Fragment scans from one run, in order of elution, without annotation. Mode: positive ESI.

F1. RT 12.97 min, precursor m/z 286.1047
Mass, intensity
195.0818, 27
206.0458, 29
209.0715, 70
209.0968, 46
220.0754, 25
225.0776, 27
245.0803, 30
246.0368, 26
251.0461, 37
257.0838, 25
267.0396, 40
269.0547, 32
270.0559, 100
272.0526, 29

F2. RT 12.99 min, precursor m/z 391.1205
Mass, intensity
255.0928, 6
256.0966, 1
290.0612, 55
291.0653, 11
292.0588, 14
293.0623, 2
317.0856, 1
320.0815, 1
356.0183, 1
357.0219, 1
373.1111, 7
374.1144, 2
375.1089, 2
391.1215, 100

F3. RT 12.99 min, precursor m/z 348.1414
Mass, intensity
155.0683, 62
214.0502, 100
216.0630, 28
262.0979, 22
272.0824, 33
290.0927, 93
300.0779, 22
327.1260, 29
328.1301, 25
329.1238, 58
333.0873, 25
345.1368, 69
346.1408, 95
348.1378, 43

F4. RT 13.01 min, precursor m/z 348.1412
Mass, intensity
155.0678, 45
214.0502, 100
216.0629, 23
272.0823, 29
273.0671, 19
290.0930, 78
291.0966, 17
327.1270, 27
328.1291, 17
329.1243, 33
333.0878, 26
345.1365, 39
346.1406, 63
348.1372, 21

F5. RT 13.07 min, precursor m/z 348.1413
Mass, intensity
155.0682, 54
214.0505, 72
216.0638, 35
262.0981, 20
272.0824, 36
273.0667, 20
290.0923, 100
300.0774, 21
304.1213, 34
329.1227, 15
333.0876, 21
334.0977, 20
345.1365, 21
346.1397, 21

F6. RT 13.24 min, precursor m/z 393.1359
Mass, intensity
255.0919, 1
257.1078, 1
290.0616, 4
291.0688, 4
292.0585, 2
292.0758, 3
347.1315, 5
348.1349, 1
349.1295, 2
375.1265, 59
376.1301, 16
377.1240, 18
378.1272, 3
393.1373, 100

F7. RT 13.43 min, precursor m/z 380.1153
Mass, intensity
146.0603, 84
147.0636, 8
164.0710, 44
165.0743, 5
182.0840, 2
216.0456, 2
217.0531, 100
218.0564, 14
219.0503, 28
220.0533, 3
227.0376, 6
245.0482, 9
246.0515, 1
247.0455, 1

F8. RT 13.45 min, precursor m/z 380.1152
Mass, intensity
146.0603, 85
147.0638, 9
164.0710, 44
165.0744, 4
182.0841, 2
216.0455, 3
217.0532, 100
218.0564, 14
219.0504, 29
220.0533, 3
227.0377, 9
245.0482, 14
246.0513, 2
247.0455, 2

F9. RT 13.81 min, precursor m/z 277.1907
Mass, intensity
147.0556, 20
162.0551, 17
190.0506, 13
203.1184, 100
204.1219, 13
205.0169, 27
206.0207, 5
207.0140, 13
214.9963, 6
216.0453, 6
242.9902, 7
250.0062, 33
252.0036, 7
277.1914, 6

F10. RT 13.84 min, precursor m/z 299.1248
Mass, intensity
179.9839, 17
193.1016, 39
207.0550, 22
209.0703, 24
221.0724, 27
223.0858, 36
239.0826, 19
241.0838, 57
253.1345, 17
271.0998, 28
279.0265, 100
279.0758, 18
281.0257, 27
283.0277, 47

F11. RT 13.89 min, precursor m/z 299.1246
Mass, intensity
120.0448, 20
146.0238, 25
154.0052, 22
179.9848, 46
193.1006, 18
211.0863, 20
241.0843, 38
260.0959, 29
271.0990, 18
273.0426, 58
283.0279, 100
296.0438, 30
297.0453, 31
299.1259, 23

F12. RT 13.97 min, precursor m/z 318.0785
Mass, intensity
262.0982, 3
269.0845, 1
272.0826, 3
273.0670, 2
281.0952, 1
282.1030, 6
283.1106, 6
284.1136, 1
287.0955, 1
290.0929, 6
318.0798, 100

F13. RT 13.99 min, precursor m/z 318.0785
Mass, intensity
262.0981, 2
272.0823, 3
273.0667, 1
281.0951, 1
282.1030, 5
283.1105, 6
284.1141, 1
287.0948, 1
290.0930, 5
299.0594, 1
318.0797, 100

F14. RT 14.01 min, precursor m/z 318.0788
Mass, intensity
255.0926, 1
262.0980, 2
272.0826, 4
273.0666, 2
282.1032, 5
283.1105, 7
284.1142, 1
290.0927, 6
299.0587, 1
318.0798, 100

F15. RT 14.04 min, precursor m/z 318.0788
Mass, intensity
178.0498, 1
215.0372, 1
262.0981, 3
272.0828, 4
273.0663, 2
282.1031, 5
283.1104, 6
284.1135, 1
290.0930, 7
299.0592, 1
318.0798, 100

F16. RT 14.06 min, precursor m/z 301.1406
Mass, intensity
215.0369, 19
235.0510, 100
236.0541, 27
239.0819, 54
243.1003, 35
250.0065, 57
251.0117, 16
252.0031, 66
254.0609, 24
265.0126, 17
267.0771, 32
283.0233, 19
283.1019, 23
301.1410, 22

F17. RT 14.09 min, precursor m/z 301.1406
Mass, intensity
190.0504, 22
215.0373, 25
235.0513, 100
236.0547, 28
239.0820, 39
243.0993, 24
250.0068, 75
251.0103, 23
252.0034, 94
254.0610, 61
265.0102, 18
267.0765, 29
283.0228, 24
283.1004, 48

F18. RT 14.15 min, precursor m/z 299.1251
Mass, intensity
190.0503, 15
215.0379, 23
235.0506, 66
239.0818, 34
250.0063, 100
251.0123, 24
252.0035, 59
254.0614, 50
263.0143, 21
265.0113, 13
267.0768, 25
281.0246, 22
283.1000, 47
299.1263, 11

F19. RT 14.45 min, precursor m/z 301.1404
Mass, intensity
197.1339, 7
216.1388, 9
217.0538, 4
223.0874, 5
229.0535, 24
230.0592, 8
242.1541, 8
260.1652, 25
265.0611, 14
271.0999, 100
272.1033, 15
273.0969, 14
299.1255, 8
301.1417, 25

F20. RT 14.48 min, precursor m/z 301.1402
Mass, intensity
105.0697, 4
197.1328, 4
217.0532, 6
223.0870, 6
229.0533, 25
230.0602, 9
242.1535, 5
260.1649, 19
265.0617, 6
271.1001, 100
272.1030, 15
273.0977, 13
291.0910, 5
301.1417, 17

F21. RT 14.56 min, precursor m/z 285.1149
Mass, intensity
195.0920, 13
205.0764, 13
206.0837, 10
216.0452, 6
221.0715, 7
222.0785, 6
223.0510, 6
223.0870, 100
224.0903, 24
241.0535, 6
251.0820, 55
252.0854, 15
256.0766, 14
285.1159, 73

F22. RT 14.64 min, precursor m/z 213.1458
Mass, intensity
84.9597, 5
141.0701, 2
154.0054, 2
157.0650, 2
167.0605, 2
169.0764, 15
170.0793, 3
185.0710, 6
192.0687, 3
193.0764, 57
194.0799, 14
195.0807, 4
211.0869, 100
213.1461, 4

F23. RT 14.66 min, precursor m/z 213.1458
Mass, intensity
84.9601, 7
105.0701, 2
141.0706, 2
154.0060, 3
157.0650, 5
169.0766, 15
170.0798, 3
185.0716, 6
192.0675, 2
193.0766, 52
194.0793, 12
195.0811, 4
211.0871, 100
213.1464, 8

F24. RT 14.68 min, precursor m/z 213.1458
Mass, intensity
84.9598, 7
105.0698, 3
154.0055, 3
157.0646, 3
169.0762, 16
170.0791, 4
181.1033, 3
185.0716, 5
192.0686, 2
193.0762, 53
194.0790, 12
195.0807, 2
211.0869, 100
213.1469, 12

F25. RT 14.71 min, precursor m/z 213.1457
Mass, intensity
84.9599, 7
105.0699, 5
154.0054, 3
157.0656, 3
167.0599, 3
169.0766, 15
170.0790, 3
185.0716, 6
192.0676, 3
193.0763, 57
194.0797, 13
198.0912, 3
211.0870, 100
213.1465, 13

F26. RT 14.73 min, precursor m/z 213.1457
Mass, intensity
84.9596, 9
105.0701, 3
129.0702, 4
154.0052, 3
167.0611, 2
169.0765, 14
170.0793, 3
185.0709, 5
193.0763, 55
194.0797, 10
198.0910, 3
211.0870, 100
211.2177, 3
213.1464, 11

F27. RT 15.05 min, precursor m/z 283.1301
Mass, intensity
209.0711, 28
221.0711, 22
222.0782, 28
223.0870, 88
224.0907, 21
239.0817, 27
242.0603, 47
243.0674, 21
249.0664, 35
250.0700, 22
251.0814, 67
256.0764, 27
263.0832, 20
283.1308, 100

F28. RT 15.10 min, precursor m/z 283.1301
Mass, intensity
120.0450, 12
205.0160, 25
221.0718, 15
222.0797, 10
223.0507, 12
223.0877, 61
224.0900, 14
235.0868, 14
239.0817, 20
242.0610, 30
249.0664, 20
251.0818, 29
263.0817, 9
283.1306, 100

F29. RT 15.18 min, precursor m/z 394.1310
Mass, intensity
193.0765, 2
194.0836, 1
221.1077, 3
229.0531, 30
230.0565, 4
231.0502, 9
242.0610, 16
243.0642, 2
244.0582, 5
255.0688, 2
257.0843, 100
258.0876, 18
259.0815, 32
260.0848, 4

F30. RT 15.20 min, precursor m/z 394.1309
Mass, intensity
193.0764, 2
194.0836, 1
221.1077, 3
229.0533, 31
230.0564, 5
231.0504, 9
242.0611, 17
243.0642, 2
244.0584, 5
256.0763, 1
257.0845, 100
258.0878, 19
259.0817, 32
260.0850, 4

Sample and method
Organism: Pseudomonas aurantiaca
Instrument: maXis
Preparation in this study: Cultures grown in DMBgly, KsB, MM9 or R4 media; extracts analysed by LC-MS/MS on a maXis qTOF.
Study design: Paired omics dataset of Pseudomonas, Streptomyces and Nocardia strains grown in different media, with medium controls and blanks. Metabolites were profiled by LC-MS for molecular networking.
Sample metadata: strain: PB-St2
Data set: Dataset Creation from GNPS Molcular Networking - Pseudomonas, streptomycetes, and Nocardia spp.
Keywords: paired omics, Pseudomonas, Nocardia, Streptomycetes
Repository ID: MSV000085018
